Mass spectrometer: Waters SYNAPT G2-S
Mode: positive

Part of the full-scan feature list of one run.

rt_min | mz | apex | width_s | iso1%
0.38 | 93.071 | 5.8e3 | 9 | -
0.38 | 265.902 | 5.7e3 | 9 | -
0.38 | 95.086 | 5.6e3 | 25 | -
0.38 | 577.172 | 5.6e3 | 6 | -
0.38 | 654.602 | 5.5e3 | 9 | -
0.38 | 516.136 | 5.5e3 | 7 | -
0.38 | 109.102 | 5.4e3 | 23 | -
0.38 | 139.964 | 5.3e3 | 14 | -
0.38 | 639.427 | 5.3e3 | 19 | -
0.38 | 266.874 | 5.2e3 | 5 | -
0.38 | 250.894 | 5.0e3 | 12 | -
0.38 | 85.102 | 4.7e3 | 19 | -
0.38 | 576.167 | 4.4e3 | 5 | -
0.38 | 350.198 | 4.3e3 | 9 | -
0.38 | 481.223 | 4.2e3 | 31 | -
0.40 | 341.305 | 2.6e5 | 31 | 22
0.40 | 301.023 | 2.3e5 | 17 | 16
0.40 | 113.964 | 1.5e5 | 13 | 5
0.40 | 127.980 | 1.3e5 | 13 | 7
0.40 | 145.991 | 1.0e5 | 14 | 7
0.40 | 121.065 | 1.0e5 | 10 | 10
0.40 | 97.969 | 9.5e4 | 13 | -
0.40 | 423.069 | 9.0e4 | 16 | 25
0.40 | 269.092 | 7.2e4 | 10 | 17
0.40 | 243.113 | 4.3e4 | 10 | 18
0.40 | 299.295 | 3.2e4 | 33 | 25
0.40 | 107.050 | 2.2e4 | 14 | -
0.40 | 393.219 | 2.1e4 | 13 | 29
0.40 | 291.074 | 1.8e4 | 14 | -
0.40 | 386.275 | 1.8e4 | 14 | 48
0.40 | 372.260 | 1.8e4 | 14 | 53
0.40 | 413.199 | 1.7e4 | 11 | 29
0.40 | 178.078 | 1.6e4 | 15 | -
0.40 | 441.230 | 1.6e4 | 10 | 33
0.40 | 221.097 | 1.5e4 | 14 | -
0.40 | 715.479 | 1.4e4 | 10 | 47
0.40 | 207.081 | 1.3e4 | 15 | -
0.40 | 399.220 | 1.3e4 | 10 | 38
0.40 | 454.261 | 1.3e4 | 13 | -
0.40 | 130.988 | 1.2e4 | 13 | -
0.40 | 310.238 | 1.2e4 | 15 | -
0.40 | 135.056 | 1.1e4 | 14 | -
0.40 | 279.074 | 1.1e4 | 10 | -
0.40 | 139.989 | 1.1e4 | 13 | -
0.40 | 426.230 | 1.1e4 | 13 | -
0.40 | 551.412 | 1.1e4 | 11 | 60
0.40 | 667.458 | 1.0e4 | 10 | -
0.40 | 403.178 | 9.9e3 | 10 | -
0.40 | 445.225 | 9.4e3 | 13 | -
0.40 | 292.203 | 8.8e3 | 9 | -
0.40 | 111.969 | 8.5e3 | 13 | -
0.40 | 309.085 | 8.4e3 | 13 | -
0.40 | 123.081 | 8.2e3 | 10 | -
0.40 | 281.912 | 7.8e3 | 13 | -
0.40 | 125.985 | 7.7e3 | 15 | -
0.40 | 130.967 | 7.2e3 | 15 | -
0.40 | 515.163 | 6.7e3 | 14 | -
0.40 | 549.139 | 6.6e3 | 9 | -
0.40 | 351.179 | 6.3e3 | 8 | -
0.40 | 236.834 | 5.9e3 | 16 | -
0.40 | 135.045 | 5.7e3 | 9 | -
0.40 | 391.124 | 5.7e3 | 8 | -
0.40 | 655.336 | 5.7e3 | 9 | -
0.40 | 241.098 | 5.7e3 | 9 | -
0.40 | 249.886 | 5.2e3 | 9 | -
0.40 | 742.505 | 4.7e3 | 9 | -
0.40 | 359.245 | 4.6e3 | 22 | -
0.40 | 99.970 | 4.6e3 | 7 | -
0.40 | 422.144 | 4.4e3 | 10 | -
0.40 | 123.056 | 4.4e3 | 7 | -
0.40 | 364.194 | 4.3e3 | 13 | -
0.40 | 95.974 | 4.2e3 | 8 | -
0.41 | 265.095 | 1.9e5 | 14 | 16
0.41 | 313.274 | 1.8e5 | 18 | 20
0.41 | 315.193 | 7.0e4 | 14 | 20
0.41 | 181.065 | 3.5e4 | 10 | 17
0.41 | 415.212 | 2.4e4 | 15 | 37
0.41 | 430.203 | 2.0e4 | 14 | -
0.41 | 437.194 | 1.9e4 | 16 | 28
0.41 | 503.267 | 1.3e4 | 33 | -
0.41 | 149.060 | 1.2e4 | 15 | -
0.41 | 237.149 | 1.0e4 | 15 | -
0.41 | 132.983 | 8.8e3 | 10 | -
0.41 | 358.243 | 8.0e3 | 15 | -
0.41 | 530.127 | 7.9e3 | 9 | -
0.41 | 377.164 | 7.3e3 | 13 | -
0.41 | 277.180 | 6.8e3 | 11 | -
0.41 | 181.087 | 6.8e3 | 15 | -
0.41 | 721.094 | 6.7e3 | 6 | -
0.41 | 654.332 | 6.0e3 | 35 | -
0.41 | 163.112 | 5.0e3 | 9 | -
0.41 | 578.373 | 4.7e3 | 9 | -
0.43 | 415.237 | 3.4e4 | 19 | 26
0.43 | 637.305 | 2.4e4 | 29 | -
0.43 | 271.264 | 2.4e4 | 21 | 25
0.43 | 507.200 | 1.1e4 | 11 | -
0.43 | 349.009 | 1.0e4 | 20 | -
0.43 | 291.196 | 8.7e3 | 14 | -
0.43 | 505.279 | 8.1e3 | 13 | -
0.43 | 364.273 | 7.9e3 | 19 | -
0.43 | 421.181 | 7.9e3 | 17 | -
0.43 | 383.210 | 7.0e3 | 17 | -
0.43 | 253.097 | 6.8e3 | 5 | -
0.43 | 119.086 | 5.5e3 | 20 | -
0.43 | 623.403 | 5.1e3 | 17 | -
0.45 | 453.167 | 1.3e4 | 17 | -
0.45 | 449.212 | 1.0e4 | 28 | -
0.45 | 475.236 | 8.7e3 | 18 | 49
0.45 | 331.168 | 8.5e3 | 18 | -
0.45 | 281.069 | 7.7e3 | 17 | -
0.45 | 451.210 | 5.3e3 | 31 | -
0.45 | 325.235 | 5.2e3 | 21 | -
0.45 | 687.156 | 4.8e3 | 8 | -
0.45 | 257.248 | 4.5e3 | 25 | -
0.47 | 353.267 | 1.8e5 | 21 | 20
0.47 | 331.285 | 1.8e4 | 20 | -
0.47 | 689.155 | 5.3e3 | 6 | -
0.47 | 327.290 | 5.1e3 | 25 | -
0.48 | 364.776 | 5.2e3 | 9 | -
0.52 | 445.053 | 4.4e4 | 21 | 27
0.52 | 369.238 | 1.5e4 | 25 | 22
0.52 | 711.574 | 8.8e3 | 19 | -
0.52 | 461.279 | 2.9e3 | 21 | -
0.54 | 461.027 | 1.1e4 | 19 | 28
0.54 | 444.271 | 1.0e4 | 36 | -
0.54 | 771.576 | 5.3e3 | 25 | 60
0.54 | 367.282 | 5.0e3 | 30 | -
0.55 | 359.316 | 5.3e4 | 34 | 30
0.55 | 285.280 | 9.6e3 | 31 | -
0.55 | 739.605 | 9.5e3 | 25 | 49
0.55 | 659.287 | 7.9e3 | 35 | -
0.55 | 800.609 | 4.4e3 | 23 | -
0.55 | 399.275 | 4.0e3 | 19 | -
0.55 | 425.265 | 3.7e3 | 37 | -
0.55 | 493.039 | 3.1e3 | 5 | -
0.55 | 1020.777 | 2.6e3 | 9 | -
0.57 | 381.298 | 3.1e5 | 35 | 23
0.59 | 443.268 | 4.0e4 | 35 | -
0.59 | 378.289 | 6.7e3 | 27 | 49
0.59 | 487.295 | 4.0e3 | 22 | -
0.59 | 324.229 | 3.5e3 | 82 | -
0.60 | 268.264 | 5.5e3 | 17 | -
0.60 | 365.206 | 3.9e3 | 10 | -
0.60 | 539.353 | 3.0e3 | 15 | -
0.62 | 397.271 | 3.4e4 | 41 | 25
0.62 | 799.605 | 7.8e3 | 38 | -
0.62 | 422.145 | 2.5e3 | 11 | -
0.64 | 342.174 | 4.5e3 | 29 | -
0.64 | 327.229 | 4.5e3 | 12 | -
0.64 | 843.397 | 2.2e3 | 48 | -
0.67 | 365.195 | 3.0e3 | 7 | -
0.69 | 665.512 | 2.2e3 | 9 | -
0.71 | 327.221 | 5.2e3 | 16 | -
0.71 | 429.187 | 2.7e3 | 10 | -
0.71 | 339.345 | 2.7e3 | 70 | -
0.71 | 139.964 | 2.6e3 | 6 | -
0.72 | 340.172 | 2.9e3 | 11 | -
0.72 | 962.735 | 2.8e3 | 26 | -
0.72 | 115.965 | 2.4e3 | 13 | -
0.72 | 754.551 | 2.4e3 | 8 | -
0.74 | 365.209 | 3.4e3 | 15 | -
0.74 | 284.155 | 3.0e3 | 25 | -
0.74 | 311.257 | 2.8e3 | 47 | -
0.74 | 421.327 | 2.7e3 | 8 | -
0.76 | 315.161 | 3.0e3 | 52 | -
0.76 | 714.538 | 2.1e3 | 18 | -
0.78 | 127.035 | 2.4e3 | 26 | -
0.79 | 369.231 | 4.7e3 | 37 | -
0.83 | 385.291 | 3.2e3 | 16 | -
0.83 | 428.287 | 2.9e3 | 28 | -
0.83 | 516.363 | 2.5e3 | 7 | -
0.85 | 637.406 | 3.9e3 | 38 | -
0.85 | 214.917 | 2.3e3 | 15 | -
0.86 | 128.985 | 4.1e3 | 19 | -
0.86 | 351.253 | 2.2e3 | 12 | -
0.88 | 255.232 | 2.2e3 | 16 | -
0.90 | 569.435 | 2.2e3 | 25 | -
0.90 | 577.518 | 2.0e3 | 8 | -
0.91 | 327.226 | 5.1e3 | 12 | -
0.91 | 421.327 | 2.7e3 | 19 | -
0.93 | 369.236 | 4.1e3 | 4 | -
0.93 | 423.200 | 2.2e3 | 9 | -
0.95 | 327.216 | 2.6e3 | 7 | -
0.95 | 453.895 | 2.6e3 | 27 | -
0.98 | 429.186 | 2.8e3 | 6 | -
0.98 | 309.175 | 2.6e3 | 12 | -
0.98 | 390.213 | 2.2e3 | 9 | -
1.00 | 495.441 | 2.7e3 | 57 | -
1.00 | 359.244 | 2.5e3 | 18 | -
1.00 | 381.272 | 2.4e3 | 13 | -
1.00 | 114.092 | 2.1e3 | 7 | -
1.02 | 535.337 | 3.4e3 | 39 | -
1.02 | 383.303 | 3.2e3 | 10 | -
1.03 | 365.279 | 2.9e3 | 12 | -
1.03 | 258.243 | 2.6e3 | 25 | -
1.03 | 645.504 | 2.4e3 | 20 | -
1.03 | 495.307 | 2.4e3 | 10 | -
1.03 | 361.366 | 2.4e3 | 23 | -
1.03 | 617.318 | 2.3e3 | 13 | -
1.03 | 409.231 | 2.2e3 | 19 | -
